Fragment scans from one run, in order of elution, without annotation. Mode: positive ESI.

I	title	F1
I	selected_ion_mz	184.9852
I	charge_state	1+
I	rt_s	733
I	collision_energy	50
m/z | INTENSITY [%]
----- | -----
81.133 | 100
85.039 | 83
123.962 | 82
61.833 | 82
116.972 | 79
74.788 | 76
56.279 | 76
END

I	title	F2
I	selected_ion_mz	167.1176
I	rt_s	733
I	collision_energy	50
m/z | INTENSITY [%]
----- | -----
121.084 | 100
167.118 | 47
135.402 | 40
103.558 | 36
58.247 | 36
76.083 | 34
END

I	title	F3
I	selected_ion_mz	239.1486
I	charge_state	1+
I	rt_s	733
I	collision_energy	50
m/z | INTENSITY [%]
----- | -----
228.402 | 100
228.432 | 83
120.270 | 63
53.150 | 56
70.141 | 50
63.162 | 49
233.221 | 47
67.172 | 46
END

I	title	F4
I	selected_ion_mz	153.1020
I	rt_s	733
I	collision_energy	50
m/z | INTENSITY [%]
----- | -----
153.102 | 100
149.762 | 91
144.074 | 72
99.635 | 65
END

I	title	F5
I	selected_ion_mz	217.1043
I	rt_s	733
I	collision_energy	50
m/z | INTENSITY [%]
----- | -----
72.081 | 100
59.696 | 39
160.373 | 36
73.116 | 36
50.054 | 35
73.458 | 35
END

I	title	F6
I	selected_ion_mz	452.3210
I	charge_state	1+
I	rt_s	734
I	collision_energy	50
m/z | INTENSITY [%]
----- | -----
89.060 | 100
135.848 | 100
155.071 | 99
103.916 | 88
128.933 | 88
449.377 | 83
END

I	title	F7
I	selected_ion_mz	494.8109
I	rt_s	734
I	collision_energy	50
m/z | INTENSITY [%]
----- | -----
228.418 | 100
89.211 | 24
172.806 | 20
218.754 | 20
END

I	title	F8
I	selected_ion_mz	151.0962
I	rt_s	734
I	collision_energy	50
m/z | INTENSITY [%]
----- | -----
63.332 | 100
81.619 | 97
87.296 | 95
94.554 | 95
END

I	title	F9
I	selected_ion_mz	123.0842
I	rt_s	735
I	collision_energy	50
m/z | INTENSITY [%]
----- | -----
80.050 | 100
43.756 | 100
105.074 | 86
45.393 | 77
74.430 | 75
END

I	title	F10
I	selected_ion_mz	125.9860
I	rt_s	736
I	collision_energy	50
m/z | INTENSITY [%]
----- | -----
69.620 | 100
122.412 | 98
51.722 | 93
123.846 | 90
49.577 | 89
END

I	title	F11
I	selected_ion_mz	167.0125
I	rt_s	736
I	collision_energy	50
m/z | INTENSITY [%]
----- | -----
121.084 | 100
93.854 | 31
72.836 | 29
58.651 | 28
46.003 | 28
61.933 | 27
END

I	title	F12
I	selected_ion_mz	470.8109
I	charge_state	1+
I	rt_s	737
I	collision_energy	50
m/z | INTENSITY [%]
----- | -----
228.425 | 100
50.110 | 34
242.448 | 33
214.760 | 32
END

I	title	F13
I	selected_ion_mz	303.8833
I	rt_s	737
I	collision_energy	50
m/z | INTENSITY [%]
----- | -----
91.054 | 100
58.065 | 36
212.237 | 21
211.135 | 4
END

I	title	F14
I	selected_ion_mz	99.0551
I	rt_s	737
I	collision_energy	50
m/z | INTENSITY [%]
----- | -----
99.056 | 100
77.603 | 42
END

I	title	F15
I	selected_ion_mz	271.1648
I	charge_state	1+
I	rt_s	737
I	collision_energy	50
m/z | INTENSITY [%]
----- | -----
228.428 | 100
70.065 | 92
138.761 | 84
186.593 | 84
END

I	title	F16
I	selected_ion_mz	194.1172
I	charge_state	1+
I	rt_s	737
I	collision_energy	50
m/z | INTENSITY [%]
----- | -----
135.044 | 100
194.117 | 46
107.050 | 35
132.829 | 28
58.065 | 26
END

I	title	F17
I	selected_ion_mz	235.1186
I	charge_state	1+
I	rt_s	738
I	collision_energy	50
m/z | INTENSITY [%]
----- | -----
110.071 | 100
235.122 | 91
82.053 | 78
80.105 | 72
84.065 | 70
END

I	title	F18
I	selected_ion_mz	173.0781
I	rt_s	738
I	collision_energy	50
m/z | INTENSITY [%]
----- | -----
62.601 | 100
40.592 | 89
73.347 | 86
47.452 | 80
161.387 | 78
141.413 | 77
END

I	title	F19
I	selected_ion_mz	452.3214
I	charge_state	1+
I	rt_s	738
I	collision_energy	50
m/z | INTENSITY [%]
----- | -----
250.863 | 100
64.915 | 88
106.868 | 82
82.102 | 76
END

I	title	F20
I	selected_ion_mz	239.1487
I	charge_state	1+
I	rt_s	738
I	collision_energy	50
m/z | INTENSITY [%]
----- | -----
228.408 | 100
228.439 | 43
94.584 | 29
58.575 | 28
95.701 | 27
56.934 | 26
100.214 | 24
END

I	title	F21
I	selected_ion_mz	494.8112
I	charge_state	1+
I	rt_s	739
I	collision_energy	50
m/z | INTENSITY [%]
----- | -----
228.424 | 100
193.606 | 28
58.669 | 26
474.363 | 23
268.358 | 22
END

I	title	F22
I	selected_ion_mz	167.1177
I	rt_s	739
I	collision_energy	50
m/z | INTENSITY [%]
----- | -----
121.084 | 100
139.123 | 40
108.997 | 33
72.414 | 28
END

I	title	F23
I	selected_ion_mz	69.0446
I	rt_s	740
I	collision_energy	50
m/z | INTENSITY [%]
----- | -----
69.045 | 100
42.922 | 16
54.145 | 12
61.920 | 12
56.036 | 11
58.261 | 10
END

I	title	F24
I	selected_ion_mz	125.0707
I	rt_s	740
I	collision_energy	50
m/z | INTENSITY [%]
----- | -----
125.071 | 100
43.472 | 49
END

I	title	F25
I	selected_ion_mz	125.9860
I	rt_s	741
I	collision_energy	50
m/z | INTENSITY [%]
----- | -----
88.514 | 100
86.513 | 81
68.394 | 75
100.090 | 74
68.387 | 72
46.054 | 71
END

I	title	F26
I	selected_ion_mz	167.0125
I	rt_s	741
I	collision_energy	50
m/z | INTENSITY [%]
----- | -----
121.084 | 100
96.961 | 36
116.838 | 30
138.070 | 29
END

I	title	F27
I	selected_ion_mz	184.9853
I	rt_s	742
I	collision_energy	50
m/z | INTENSITY [%]
----- | -----
80.640 | 100
53.120 | 94
66.823 | 83
END

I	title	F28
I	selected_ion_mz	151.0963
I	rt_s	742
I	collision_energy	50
m/z | INTENSITY [%]
----- | -----
96.871 | 100
70.947 | 89
80.056 | 84
61.969 | 77
END

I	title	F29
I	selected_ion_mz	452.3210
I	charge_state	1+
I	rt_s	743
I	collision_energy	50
m/z | INTENSITY [%]
----- | -----
89.060 | 100
305.086 | 73
196.115 | 68
50.000 | 66
440.146 | 62
END

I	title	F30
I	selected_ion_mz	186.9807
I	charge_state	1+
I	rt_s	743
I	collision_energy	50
m/z | INTENSITY [%]
----- | -----
184.066 | 100
86.123 | 71
110.138 | 69
110.985 | 64
END

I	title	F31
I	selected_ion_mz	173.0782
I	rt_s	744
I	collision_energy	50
m/z | INTENSITY [%]
----- | -----
69.475 | 100
94.577 | 92
63.525 | 91
END

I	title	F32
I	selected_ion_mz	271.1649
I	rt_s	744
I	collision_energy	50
m/z | INTENSITY [%]
----- | -----
228.407 | 100
52.973 | 18
197.281 | 18
116.482 | 17
92.436 | 15
END

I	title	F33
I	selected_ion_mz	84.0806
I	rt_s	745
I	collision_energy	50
m/z | INTENSITY [%]
----- | -----
84.081 | 100
56.049 | 27
END

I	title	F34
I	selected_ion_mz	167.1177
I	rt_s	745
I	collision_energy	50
m/z | INTENSITY [%]
----- | -----
121.084 | 100
47.506 | 56
63.841 | 49
130.934 | 46
68.630 | 45
47.246 | 42
60.319 | 41
59.152 | 41
END

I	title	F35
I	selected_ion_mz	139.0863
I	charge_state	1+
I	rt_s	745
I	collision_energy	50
m/z | INTENSITY [%]
----- | -----
70.065 | 100
139.087 | 66
57.554 | 44
104.622 | 42
41.655 | 39
133.670 | 38
83.200 | 38
97.672 | 36
79.534 | 35
END

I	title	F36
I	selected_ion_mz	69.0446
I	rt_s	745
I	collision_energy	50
m/z | INTENSITY [%]
----- | -----
69.045 | 100
52.931 | 14
41.582 | 12
END

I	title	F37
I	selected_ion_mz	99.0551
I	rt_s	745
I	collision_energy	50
m/z | INTENSITY [%]
----- | -----
99.055 | 100
57.717 | 77
65.566 | 70
42.478 | 63
62.434 | 59
END

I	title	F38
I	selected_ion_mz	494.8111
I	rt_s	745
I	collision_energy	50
m/z | INTENSITY [%]
----- | -----
228.414 | 100
467.224 | 51
72.272 | 51
110.508 | 50
97.907 | 50
253.860 | 46
END

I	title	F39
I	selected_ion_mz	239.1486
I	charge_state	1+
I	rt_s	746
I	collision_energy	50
m/z | INTENSITY [%]
----- | -----
228.425 | 100
93.230 | 19
55.379 | 18
212.525 | 18
90.672 | 17
86.374 | 16
END

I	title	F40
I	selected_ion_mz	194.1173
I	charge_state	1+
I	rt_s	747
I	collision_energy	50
m/z | INTENSITY [%]
----- | -----
135.044 | 100
194.118 | 56
58.065 | 44
107.049 | 44
END

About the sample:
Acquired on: Thermo Orbitrap Exploris 240
Sample: run type: blank; material: Bacterial cells
Project: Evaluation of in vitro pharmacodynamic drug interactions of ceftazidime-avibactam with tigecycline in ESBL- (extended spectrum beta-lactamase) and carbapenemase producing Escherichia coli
